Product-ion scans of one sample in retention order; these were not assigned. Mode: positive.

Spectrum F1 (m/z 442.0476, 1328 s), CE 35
132.0696 31
136.0593 7
186.1694 16
196.9217 4
243.9724 45
263.3229 9
286.1324 3
313.1100 14
316.2791 7
335.6865 3
348.9196 12
351.2143 5
354.4202 4
358.1722 11
370.0533 41
381.7624 7
383.2087 6
388.3442 4
395.2350 8
396.1308 10
398.1711 5
406.4686 8
424.0125 100
426.9763 5
428.3024 10
432.6824 20

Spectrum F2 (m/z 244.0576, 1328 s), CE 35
82.0407 7
99.0367 4
113.0608 7
114.0128 6
149.0637 4
154.0940 5
160.8783 4
169.0772 6
176.1809 7
180.0413 11
184.0129 4
185.1861 5
186.9906 13
196.2335 4
198.1513 54
199.1270 11
199.9583 7
202.8770 39
208.0783 7
214.0296 17
216.1848 16
217.1513 3
220.9122 5
225.1031 13
226.1449 100
227.0751 33

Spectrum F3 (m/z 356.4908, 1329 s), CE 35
105.9208 3
127.0542 4
132.1403 24
177.0361 15
194.1542 9
225.0619 39
227.1055 5
228.0443 4
233.0729 7
235.2332 4
238.1990 4
293.1689 4
296.8269 12
311.1179 6
314.3135 10
315.1234 12
315.9380 4
333.0980 4
336.2382 6
338.3026 100
339.1795 10

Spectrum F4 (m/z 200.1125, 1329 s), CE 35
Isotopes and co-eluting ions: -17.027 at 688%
70.0703 8
83.9120 8
97.9168 5
98.9436 3
101.9763 4
110.9909 9
112.0921 3
116.1582 7
121.8893 14
125.9974 5
127.9642 7
140.0731 11
151.9781 21
154.0566 33
157.9694 10
158.9862 46
164.0614 14
164.8893 4
172.0645 14
176.9208 11
182.0554 100
183.0478 44
191.1275 5

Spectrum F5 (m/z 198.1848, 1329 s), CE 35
66.9904 17
68.9524 43
71.0086 9
71.9990 17
78.9882 15
80.8952 40
84.9444 7
85.9471 22
92.9909 44
94.8696 47
96.9377 100
99.9890 30
107.0081 37
109.0488 9
111.0766 38
114.0455 37
121.0301 44
123.1254 7
124.1329 9
125.0752 17
128.1267 23
135.0549 9
139.0827 8
142.1692 9
156.1204 14
163.0842 23
179.9926 56
181.0684 9

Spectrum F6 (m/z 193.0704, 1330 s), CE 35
117.0702 4
128.9813 10
137.0160 3
146.8317 100
156.9167 29
162.8557 8
165.0069 8
174.8844 40
176.0303 6

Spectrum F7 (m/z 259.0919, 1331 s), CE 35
129.9912 100
212.9747 4
241.0746 8

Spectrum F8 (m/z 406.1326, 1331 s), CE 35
179.8571 22
181.0634 40
182.0117 14
224.9380 7
226.9975 100
238.2801 4
244.1731 8
265.1310 5
267.2463 3
272.1895 4
276.0916 7
277.1012 6
285.1946 3
329.0509 6
347.9572 4
359.8309 13
361.2746 7
369.1136 4
376.0246 4
387.1905 4
388.3961 13

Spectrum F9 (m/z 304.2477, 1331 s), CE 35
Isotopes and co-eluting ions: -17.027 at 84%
130.0400 6
158.0948 3
199.2019 4
203.1151 3
213.8721 4
223.1834 6
258.1888 8
259.2242 5
262.9256 17
277.1073 4
286.1436 100
286.9411 62
292.7319 3
295.0670 7

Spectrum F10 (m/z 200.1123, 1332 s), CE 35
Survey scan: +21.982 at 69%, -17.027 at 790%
80.9656 5
84.0787 4
97.1278 4
97.9241 5
101.9866 6
110.0594 3
110.9777 4
112.1030 5
115.8805 6
121.9439 10
125.9544 8
138.0044 3
139.9966 13
146.0978 11
151.8976 10
154.0119 23
156.1068 4
157.8564 11
158.9084 27
164.1588 11
169.8796 3
171.9860 17
182.1271 100
182.9551 33

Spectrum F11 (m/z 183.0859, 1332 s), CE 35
68.9066 3
110.9922 3
128.9350 10
141.8318 16
146.9532 56
165.0057 100
166.0539 12

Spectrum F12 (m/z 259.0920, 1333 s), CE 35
130.0039 100
241.0506 5

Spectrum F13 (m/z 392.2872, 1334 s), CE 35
149.0097 100
149.9855 46
166.9482 31
167.9537 8
230.1370 3
278.8606 5
279.8953 19
345.9823 25
348.2136 5
354.7013 3
374.1923 14

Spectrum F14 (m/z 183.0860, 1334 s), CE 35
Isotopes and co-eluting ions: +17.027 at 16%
68.8972 3
110.9744 3
129.0170 10
137.0646 3
141.8372 19
146.9485 55
164.9058 100
165.9688 15

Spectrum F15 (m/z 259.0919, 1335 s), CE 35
129.9076 100
240.9775 4

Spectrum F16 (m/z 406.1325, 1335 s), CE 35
129.9225 3
144.9469 10
179.9043 6
181.1415 37
181.9760 7
219.2680 4
227.0390 100
242.0854 4
244.2613 3
247.0020 3
271.9449 5
276.0500 3
279.1310 6
347.1743 3
359.9502 22
388.2993 24
397.2417 7

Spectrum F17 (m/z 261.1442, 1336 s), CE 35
83.8997 4
129.9868 33
131.1123 4
132.0920 22
147.9993 12
182.1893 4
191.1320 6
197.0098 4
201.1297 5
202.1816 4
215.0586 33
217.0508 4
219.9373 41
225.2107 10
233.1448 13
243.1431 100
244.0458 11

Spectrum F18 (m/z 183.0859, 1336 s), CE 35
68.9171 3
110.8733 3
128.9157 11
136.9708 3
141.8772 15
147.0102 60
164.9237 100
166.0306 10

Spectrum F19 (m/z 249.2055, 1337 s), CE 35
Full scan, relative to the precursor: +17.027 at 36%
100.8569 6
114.8552 34
116.9388 13
160.9551 3
172.9327 100
193.0088 4
203.1207 5
230.9499 24

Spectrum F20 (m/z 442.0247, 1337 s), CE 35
132.1711 10
146.9455 6
204.1079 5
226.0170 9
254.9790 5
268.7592 6
272.2570 6
280.1356 22
283.0802 8
287.2458 12
306.3083 9
311.9669 6
313.0700 38
321.9867 10
339.8430 5
343.0060 7
354.1941 14
366.9914 7
369.9740 100
374.0518 12
382.2292 6
387.8478 11
395.9945 34
398.0144 17
400.7964 15
406.1414 7
423.8802 45
424.5208 6

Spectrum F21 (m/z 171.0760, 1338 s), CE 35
70.9226 9
72.0426 10
88.8886 100
97.0198 3
111.0792 7
114.9063 3
124.9633 35
128.9472 10
135.0612 5
138.9789 11
142.9738 8
153.0448 94
154.1324 5
156.2056 4

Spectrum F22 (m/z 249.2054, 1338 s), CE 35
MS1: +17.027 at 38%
114.8953 31
116.9339 10
161.0118 3
172.9924 100
174.9705 8
193.1604 4
203.0666 6
221.0275 5
231.0176 29

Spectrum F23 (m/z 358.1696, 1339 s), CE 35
132.0299 9
149.9717 6
160.0245 6
174.8165 7
175.8153 8
178.0207 20
183.1903 6
195.9930 68
197.0078 4
197.9793 4
209.2216 4
227.0967 63
228.9548 5
243.0198 5
259.2172 9
261.2859 7
261.9768 5
277.8769 9
283.1550 7
286.3231 22
292.0018 5
294.8098 100
299.2623 7
313.6642 22
316.9694 11
327.9082 9
339.7669 74
349.2329 6

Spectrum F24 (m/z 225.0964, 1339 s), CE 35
86.9743 3
118.9797 7
120.9185 4
146.9527 4
161.0025 5
179.1336 4
183.9644 3
189.0040 4
207.0070 100
208.2632 6
209.0267 14

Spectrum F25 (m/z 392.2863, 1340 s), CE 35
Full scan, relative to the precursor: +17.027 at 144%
149.0643 100
150.0404 35
166.9023 13
167.8626 10
261.0037 13
263.1476 6
268.2458 4
278.9149 8
280.0061 31
287.3462 4
310.9793 5
346.0353 25
346.9643 7
374.0821 27

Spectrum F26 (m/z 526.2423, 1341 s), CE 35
267.1761 10
268.0771 14
308.3524 20
313.9304 8
318.2659 19
332.0178 10
352.9247 16
364.2216 28
392.0287 10
397.1367 100
419.9205 14
428.0045 16
439.7041 16
464.1443 19
466.9588 13
479.8209 38
481.8928 37
504.6862 10
508.2480 18

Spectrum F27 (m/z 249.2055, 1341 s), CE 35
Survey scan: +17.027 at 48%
100.9732 5
114.9264 33
116.8461 9
173.0162 100
174.8441 8
203.1037 4
231.0314 44
232.0341 3
234.1221 3

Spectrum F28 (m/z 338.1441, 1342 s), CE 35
129.9603 100
131.9780 9
176.1209 13
190.9392 4
201.9371 9
206.0665 6
207.0703 12
217.2596 5
247.7986 4
279.3144 3
291.7853 61
293.3333 9
293.9925 12
301.9226 4
319.3440 4
319.9919 7
321.2085 6
331.7919 4

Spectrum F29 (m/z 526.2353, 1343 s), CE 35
162.1227 13
183.0610 28
318.0100 19
321.1113 13
339.0213 10
346.0670 13
363.0327 10
363.8790 47
365.2051 37
392.0002 21
396.9776 100
427.8727 15
452.9531 17
457.9679 13
480.0518 21
481.5047 27
485.0137 18
507.9903 9

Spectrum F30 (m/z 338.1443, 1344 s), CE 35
130.0070 100
132.0440 17
176.1503 4
191.1016 4
201.9652 5
207.1673 5
209.0416 9
291.8287 84
293.3122 5
293.9688 7
303.2508 3
319.7690 12
320.7820 4

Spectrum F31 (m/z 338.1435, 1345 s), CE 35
130.0192 100
132.0303 9
176.0660 6
191.0009 7
201.8038 5
206.1875 6
207.1819 5
208.8001 11
292.0483 58
293.2097 9
293.9269 4
319.9423 10
321.1706 6

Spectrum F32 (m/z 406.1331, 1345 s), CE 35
172.9470 3
179.1055 4
180.0392 6
181.1029 16
182.1105 16
227.0589 100
244.1765 13
276.0648 7
277.3209 11
300.3094 4
330.9632 4
346.0468 4
360.1665 14
361.3100 17
362.0035 4
370.0498 3
385.9722 9
387.9950 39

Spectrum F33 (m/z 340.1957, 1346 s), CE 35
127.0934 5
129.9774 11
132.0530 100
133.0829 3
156.1158 4
175.0981 4
177.0225 6
188.8326 7
210.8918 4
219.2222 5
235.8477 10
247.0138 4
250.3084 3
254.1278 4
269.0498 5
282.2381 4
294.1091 10
295.2457 8
298.8255 5
305.0451 6
312.3628 15
317.1807 5
321.1868 6
322.1254 19
322.9849 20

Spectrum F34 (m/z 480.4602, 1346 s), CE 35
182.0754 100
243.7517 13
273.2342 15
288.1535 16
302.0069 10
303.2120 26
310.1483 31
318.0951 44
321.6589 20
330.1449 22
346.1396 32
351.1872 86
360.2375 22
365.2313 26
389.9075 35
392.0685 13
426.4646 46
434.0872 10
436.1820 19
444.3783 12
445.0873 16
450.0753 22
462.0243 98
463.4733 13

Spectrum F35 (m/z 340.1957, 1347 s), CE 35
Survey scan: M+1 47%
129.9271 4
132.0334 100
145.0430 4
162.9955 12
210.9285 10
236.0713 15
243.7659 7
275.0016 4
276.1690 4
286.7759 4
294.0587 20
295.1518 7
296.0761 11
298.9509 5
304.1121 6
312.0829 14
313.2813 3
322.2155 51
323.2104 4
325.1696 7

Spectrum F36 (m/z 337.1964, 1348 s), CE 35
144.9603 9
170.0629 7
175.0611 48
182.1071 6
188.1400 22
193.1752 7
204.9257 7
206.1617 85
208.1115 7
214.0983 6
232.8619 18
234.9518 10
247.0491 14
260.9651 11
272.0553 15
275.1261 12
277.1200 10
277.8127 5
280.8810 6
284.1273 6
291.0547 40
293.1613 15
295.2067 7
301.0294 20
308.9736 5
319.0471 100
320.1738 16
328.9016 9

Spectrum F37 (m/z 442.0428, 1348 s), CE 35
131.9942 69
145.9403 13
230.9806 42
244.1297 68
267.2955 28
279.2106 17
287.3398 23
295.0934 13
300.0764 65
312.8036 11
315.1416 31
316.1921 22
327.7690 42
347.3250 46
349.8992 25
352.1298 36
370.0521 86
378.1510 40
382.2032 16
394.0159 13
396.0859 100
406.9973 22
422.4359 12
424.3005 20
425.1922 20
429.7809 14

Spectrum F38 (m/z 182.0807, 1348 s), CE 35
135.9690 26
164.3177 6
164.9402 100

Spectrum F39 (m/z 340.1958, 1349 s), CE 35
131.9858 100
161.0072 4
177.7867 5
194.8795 3
209.1839 13
213.1412 6
234.9626 4
235.9438 36
248.2107 3
260.1859 4
279.1029 3
280.2856 4
293.8663 6
296.2606 7
297.1860 3
317.1945 5
321.9661 27
323.0031 23

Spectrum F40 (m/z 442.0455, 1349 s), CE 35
131.9827 57
148.9067 10
177.0685 9
239.1590 18
244.0955 65
280.0791 19
292.9942 26
295.1115 16
313.3316 40
322.2346 90
349.8323 49
354.0662 14
361.2014 49
370.1080 100
380.3597 20
395.9659 79
396.8067 26
406.0605 15
407.2704 11
410.0543 16
423.3238 29
424.5173 15
433.1851 38

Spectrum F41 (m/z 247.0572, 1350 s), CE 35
111.0017 11
117.0411 7
119.1006 8
121.0057 8
133.9965 24
139.0639 3
143.0020 4
147.8860 6
152.8640 4
156.1401 3
159.0364 11
168.9850 11
171.9757 3
173.1590 5
187.0883 17
189.0601 5
190.1585 5
200.9619 27
203.1373 22
205.0025 33
211.1620 4
215.1095 6
219.1036 12
229.0693 100
230.0015 18
231.0408 4
232.0149 41
238.1275 4

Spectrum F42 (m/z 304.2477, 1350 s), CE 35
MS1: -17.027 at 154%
129.8824 4
142.0861 5
165.8971 4
198.1842 7
200.1618 9
223.0962 4
232.9230 3
237.9005 4
258.0948 7
259.1001 3
286.2789 100
287.0759 46
295.7478 3

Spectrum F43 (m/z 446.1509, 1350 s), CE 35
151.9518 6
180.0477 10
212.9149 5
230.9441 17
247.2316 4
248.9343 72
283.9557 35
313.9850 11
316.9199 3
337.8795 5
338.7918 7
357.0740 22
363.0023 5
374.9397 25
386.0826 9
392.9588 100
400.1983 6
410.2751 31
410.9764 60

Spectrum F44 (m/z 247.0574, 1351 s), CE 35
110.9496 6
118.9867 8
121.0531 6
126.1688 4
129.9939 3
133.9755 25
140.9749 4
144.1324 4
145.0920 4
150.9595 4
154.0791 4
159.0177 7
161.0576 5
168.8814 7
173.1513 11
185.0568 3
187.2030 5
190.7756 4
201.0606 21
203.0138 9
205.1096 14
211.1113 4
212.2401 3
219.2022 12
228.0520 18
229.1531 100
229.9972 15
232.1120 24

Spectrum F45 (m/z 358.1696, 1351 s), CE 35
114.9016 3
129.9283 3
148.0694 12
160.1461 6
177.9791 85
196.0343 100
226.9132 7
294.3053 4
295.1589 4
298.1103 6
312.1753 6
315.0785 3
316.9970 4

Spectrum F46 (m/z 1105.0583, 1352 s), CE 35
1071.4722 100

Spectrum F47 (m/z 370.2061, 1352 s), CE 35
130.1729 4
132.0254 100
142.0920 4
208.1606 17
225.1330 3
239.0576 7
324.8842 8
326.1625 9

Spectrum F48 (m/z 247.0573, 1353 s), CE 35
84.0744 7
85.9959 4
118.9574 5
120.8635 9
133.8842 16
146.9884 6
159.0704 8
169.1136 15
172.0133 6
187.1154 5
190.1463 4
191.0040 4
199.0841 6
201.0344 12
205.2164 14
219.2072 7
229.1788 100
230.0650 7
232.0668 28

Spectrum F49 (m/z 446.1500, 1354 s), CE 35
152.0604 17
230.9549 8
233.9714 6
248.8537 100
270.8864 4
284.1480 23
286.9384 7
314.1748 4
317.0389 5
341.8489 7
356.8469 36
361.8521 7
362.6837 4
374.9115 48
392.8404 82
400.0485 16
402.1299 7
410.7889 77
428.1057 5
428.9278 11
430.0522 5

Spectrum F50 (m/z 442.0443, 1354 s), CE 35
132.0673 32
204.1018 19
233.0954 12
244.1354 10
280.2149 5
292.2197 5
293.0230 9
294.9841 4
329.1293 5
334.2149 9
335.9883 4
338.1972 11
352.0322 16
354.0540 14
356.2848 4
357.8959 7
365.0823 8
367.8874 18
369.9978 100
377.9700 4
382.8639 9
388.8929 31
395.1678 8
396.0289 56
398.2534 8
423.4557 10
424.1355 22
425.2394 18

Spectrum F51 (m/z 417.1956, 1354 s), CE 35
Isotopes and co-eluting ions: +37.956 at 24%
168.8921 65
205.1558 19
230.8843 26
254.1251 26
254.7463 16
262.9779 25
283.1949 17
296.8672 39
301.6804 99
325.1663 33
340.9650 17
354.2993 14
356.9870 35
363.0042 14
371.3735 58
373.1442 14
376.1444 22
381.0371 19
382.1946 12
387.1122 28
392.0259 29
399.0129 100
400.3226 43

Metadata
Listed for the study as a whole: Petroselinum crispum, blank sample
Acquired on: LTQ-FT (Thermo Fisher Scientific)
This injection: cultivar: Paramount; treatment: greenhouse grown, 34S labeled; organism: Petroselinum crispum; tissue: shoot
Dataset: LC-MS analysis of parsley
